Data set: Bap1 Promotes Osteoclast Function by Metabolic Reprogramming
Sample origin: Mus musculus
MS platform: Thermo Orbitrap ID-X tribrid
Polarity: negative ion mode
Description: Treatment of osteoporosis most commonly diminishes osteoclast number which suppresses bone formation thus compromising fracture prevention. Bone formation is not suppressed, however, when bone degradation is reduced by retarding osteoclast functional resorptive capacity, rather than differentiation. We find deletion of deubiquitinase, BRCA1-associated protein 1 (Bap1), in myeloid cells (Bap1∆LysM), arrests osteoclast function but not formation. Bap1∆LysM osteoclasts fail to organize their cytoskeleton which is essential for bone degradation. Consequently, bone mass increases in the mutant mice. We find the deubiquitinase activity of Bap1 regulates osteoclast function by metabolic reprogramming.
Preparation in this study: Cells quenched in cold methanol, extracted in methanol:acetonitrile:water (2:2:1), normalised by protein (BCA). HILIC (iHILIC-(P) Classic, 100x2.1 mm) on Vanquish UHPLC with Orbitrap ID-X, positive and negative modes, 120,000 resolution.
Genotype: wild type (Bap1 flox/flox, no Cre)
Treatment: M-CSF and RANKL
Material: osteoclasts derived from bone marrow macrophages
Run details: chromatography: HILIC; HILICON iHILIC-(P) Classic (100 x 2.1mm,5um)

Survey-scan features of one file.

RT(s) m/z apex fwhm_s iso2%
670 174.957 4.0e5 31 -
670 94.981 2.1e5 23 -
670 91.022 1.4e5 33 -
680 196.939 4.4e4 35 -
682 174.957 4.0e5 8 -
682 94.981 2.0e5 12 -
682 255.233 1.6e5 42 -
688 174.957 3.7e5 17 -
693 100.986 6.7e4 15 -
697 91.022 1.3e5 12 -
699 100.986 1.4e5 8 -
699 196.939 7.2e4 19 -
701 166.957 9.6e4 6 -
705 100.986 5.6e5 11 -
705 99.006 7.8e4 9 -
707 188.939 8.7e5 7 1
707 162.960 6.2e5 7 -
707 164.978 4.2e5 7 1
707 204.971 3.9e5 7 1
707 268.925 3.1e5 7 -
709 334.896 5.0e5 9 1
709 400.868 3.3e5 9 1
709 270.943 2.9e5 5 -
709 310.935 1.8e5 9 2
709 376.907 9.2e4 9 -
709 347.886 7.6e4 9 -
709 440.860 6.9e4 7 -
709 367.882 5.6e4 7 -
709 612.799 4.9e4 9 -
709 506.835 4.7e4 9 -
709 84.991 4.2e4 14 -
710 166.957 1.2e6 12 1
710 100.986 1.2e6 14 1
710 228.932 9.6e5 11 1
710 144.975 8.5e5 16 1
710 122.968 5.3e5 16 1
710 294.904 4.6e5 9 1
710 99.006 2.0e5 18 -
710 184.968 9.6e4 11 -
710 142.996 8.7e4 12 -
710 181.009 7.3e4 12 -
710 150.962 5.8e4 14 -
710 416.901 5.7e4 9 -
710 182.989 5.4e4 11 -
710 244.963 5.4e4 11 -
710 190.955 4.9e4 7 -
710 272.922 4.4e4 11 -
712 416.843 6.7e4 12 -
712 141.017 5.3e4 12 -
712 96.988 4.1e4 16 -
714 244.906 4.2e5 5 5
714 160.949 4.0e5 5 -
714 182.931 3.7e5 5 9
714 310.878 2.9e5 9 4
714 350.870 1.7e5 9 4
714 180.952 1.3e5 5 -
714 220.887 1.1e5 7 -
714 416.842 1.0e5 10 -
714 326.909 8.1e4 9 -
714 392.881 4.3e4 7 -
716 286.917 1.2e5 10 5
716 432.817 4.3e4 9 -
717 116.960 6.7e5 10 -
717 204.913 5.4e5 14 7
717 138.941 2.2e5 9 -
717 180.952 2.0e5 13 6
717 326.851 1.7e5 9 9
717 178.934 1.5e5 12 -
717 220.945 9.1e4 12 7
717 72.970 9.0e4 7 -
717 114.980 8.2e4 9 -
717 366.844 7.6e4 11 -
717 194.908 4.8e4 5 -
719 160.949 8.3e5 16 6
719 116.960 7.5e5 9 7
719 220.887 4.2e5 13 12
719 260.880 2.7e5 11 10
719 158.970 9.5e4 16 6
719 342.825 8.1e4 9 -
719 302.890 6.1e4 11 12
721 100.986 5.3e5 9 -
721 122.968 1.5e5 11 -
721 94.981 1.3e5 9 -
721 236.861 1.3e5 14 -
721 198.905 1.1e5 14 -
721 276.854 8.5e4 13 -
721 95.986 4.6e4 9 -
723 116.960 7.8e5 13 7
728 174.957 1.3e5 11 -
728 91.022 1.0e5 7 -
728 156.946 9.8e4 15 -
734 116.960 3.5e5 12 -
734 94.981 1.6e5 10 -
738 174.957 2.3e5 10 -
738 156.946 1.6e5 10 -
740 94.981 1.8e5 10 -
746 91.022 1.4e5 29 -
753 174.957 2.8e5 15 -
753 94.981 2.0e5 29 -
753 156.946 1.9e5 14 -
757 91.022 1.3e5 8 -
761 156.946 2.1e5 10 -
765 174.957 3.1e5 12 -
767 94.981 1.9e5 8 -
769 196.939 4.7e4 60 -
771 156.946 2.2e5 8 -
773 91.022 1.4e5 23 -
780 174.957 3.2e5 37 -
780 156.946 2.3e5 10 -
788 156.946 2.2e5 8 -
788 94.981 1.9e5 23 -
788 91.022 1.4e5 15 -
796 156.946 2.1e5 10 -
804 255.233 1.4e5 12 -
811 156.946 2.1e5 15 -
813 174.957 3.0e5 6 -
813 94.981 1.8e5 27 -
817 255.233 1.4e5 35 -
817 91.022 1.4e5 21 -
821 91.022 1.4e5 23 -
825 196.939 4.3e4 21 -
827 174.957 3.0e5 15 -
837 156.946 2.3e5 20 -
843 174.957 3.4e5 16 -
848 94.981 1.5e5 6 -
850 174.957 3.1e5 12 -
850 255.233 1.3e5 18 -
858 94.981 1.6e5 24 -
864 174.957 2.9e5 14 -
864 156.946 2.0e5 16 -
864 255.233 1.2e5 18 -
874 91.022 1.3e5 12 -
886 174.957 2.5e5 8 -
886 255.233 1.2e5 14 -
888 156.946 1.8e5 10 -
888 94.981 1.6e5 27 -
895 174.957 2.7e5 12 -
895 156.946 1.9e5 14 -
895 255.233 1.2e5 12 -
901 89.024 4.2e4 43 -
903 91.022 1.4e5 31 -
905 94.981 1.5e5 27 -
905 255.233 1.2e5 16 -
919 91.022 1.4e5 15 -
919 83.025 4.4e4 14 -
928 156.946 1.8e5 19 -
936 174.957 2.5e5 10 -
942 174.957 2.6e5 10 -
942 94.981 1.5e5 33 -
